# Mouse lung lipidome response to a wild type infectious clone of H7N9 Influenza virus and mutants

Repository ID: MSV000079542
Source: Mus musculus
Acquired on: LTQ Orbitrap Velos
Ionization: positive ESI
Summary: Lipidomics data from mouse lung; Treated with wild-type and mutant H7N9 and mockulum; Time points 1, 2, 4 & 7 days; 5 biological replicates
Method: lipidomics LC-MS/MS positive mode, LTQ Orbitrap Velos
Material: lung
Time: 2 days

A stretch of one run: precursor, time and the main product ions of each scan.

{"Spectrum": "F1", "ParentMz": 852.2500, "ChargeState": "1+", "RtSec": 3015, "ions": {"817.234": 100, "816.350": 24, "579.165": 8, "505.189": 12, "504.213": 6, "447.197": 11, "430.192": 5, "429.229": 6, "372.172": 7, "371.075": 12, "357.105": 21, "356.027": 18, "355.069": 29, "281.097": 7}}

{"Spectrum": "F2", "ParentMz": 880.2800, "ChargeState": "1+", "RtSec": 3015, "ions": {"820.513": 23, "817.329": 96, "816.639": 28, "793.653": 32, "505.189": 43, "446.227": 27, "445.200": 33, "431.210": 27, "373.166": 26, "371.167": 23, "357.066": 66, "356.083": 51, "355.062": 100, "281.063": 37}}

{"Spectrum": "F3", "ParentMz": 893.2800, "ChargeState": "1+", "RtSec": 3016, "ions": {"875.522": 100, "833.424": 35, "830.533": 31, "759.845": 26, "748.419": 20, "728.134": 49, "708.770": 25, "681.625": 18, "679.699": 18, "638.179": 20, "636.469": 19, "630.653": 16, "605.637": 52, "564.210": 35}}

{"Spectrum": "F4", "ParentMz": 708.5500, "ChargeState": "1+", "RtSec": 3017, "ions": {"708.549": 1, "186.078": 12, "185.077": 27, "184.074": 100, "125.000": 3}}

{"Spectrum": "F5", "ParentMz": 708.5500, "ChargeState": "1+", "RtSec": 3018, "ions": {"663.517": 5, "652.412": 1, "186.011": 14, "185.038": 36, "184.041": 100}}

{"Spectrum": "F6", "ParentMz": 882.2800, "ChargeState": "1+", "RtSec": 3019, "ions": {"824.627": 33, "819.314": 100, "818.378": 31, "795.670": 92, "794.653": 34, "505.180": 31, "447.179": 58, "431.119": 27, "373.130": 23, "359.026": 38, "357.985": 54, "357.012": 50, "356.088": 63, "355.190": 26}}

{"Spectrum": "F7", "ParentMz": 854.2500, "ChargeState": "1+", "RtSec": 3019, "ions": {"822.500": 9, "588.788": 6, "458.490": 6, "354.194": 7, "292.885": 6, "243.996": 14, "209.878": 6, "201.836": 6, "196.173": 5, "184.074": 100, "146.982": 14}}

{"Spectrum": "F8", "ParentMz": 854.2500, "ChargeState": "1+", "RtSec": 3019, "ions": {"836.548": 26, "819.346": 100, "818.661": 56, "795.657": 93, "794.613": 24, "671.574": 20, "669.648": 24, "447.188": 15, "359.186": 12, "357.105": 31, "356.255": 22, "355.224": 24, "283.123": 19, "184.094": 13}}

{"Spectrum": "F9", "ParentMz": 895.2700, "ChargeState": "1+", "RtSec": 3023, "ions": {"877.694": 74, "876.810": 50, "859.638": 33, "836.637": 44, "835.502": 100, "810.641": 41, "807.647": 39, "748.602": 34, "710.663": 85, "709.713": 41, "638.655": 35, "635.571": 96, "613.559": 96, "283.015": 66}}

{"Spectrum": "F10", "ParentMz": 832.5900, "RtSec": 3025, "ions": {"814.922": 6, "813.827": 4, "773.598": 4, "731.599": 9, "667.101": 4, "647.489": 16, "625.191": 7, "565.107": 7, "503.121": 8, "429.070": 6, "355.057": 35, "281.017": 8, "221.948": 7, "184.022": 100}}

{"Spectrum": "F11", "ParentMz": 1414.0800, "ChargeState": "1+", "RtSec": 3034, "ions": {"1355.135": 5, "891.669": 5, "890.669": 7, "889.537": 2, "792.761": 1, "722.596": 10, "721.580": 15, "720.570": 6, "709.279": 1, "708.576": 55, "707.570": 100, "706.592": 55}}

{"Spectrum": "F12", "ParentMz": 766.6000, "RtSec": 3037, "ions": {"749.726": 6, "748.628": 15, "728.696": 6, "721.513": 100, "708.594": 26, "707.534": 52, "665.460": 6, "661.505": 15, "625.608": 70, "624.615": 6, "583.490": 15, "496.403": 7, "364.357": 6, "184.040": 82}}
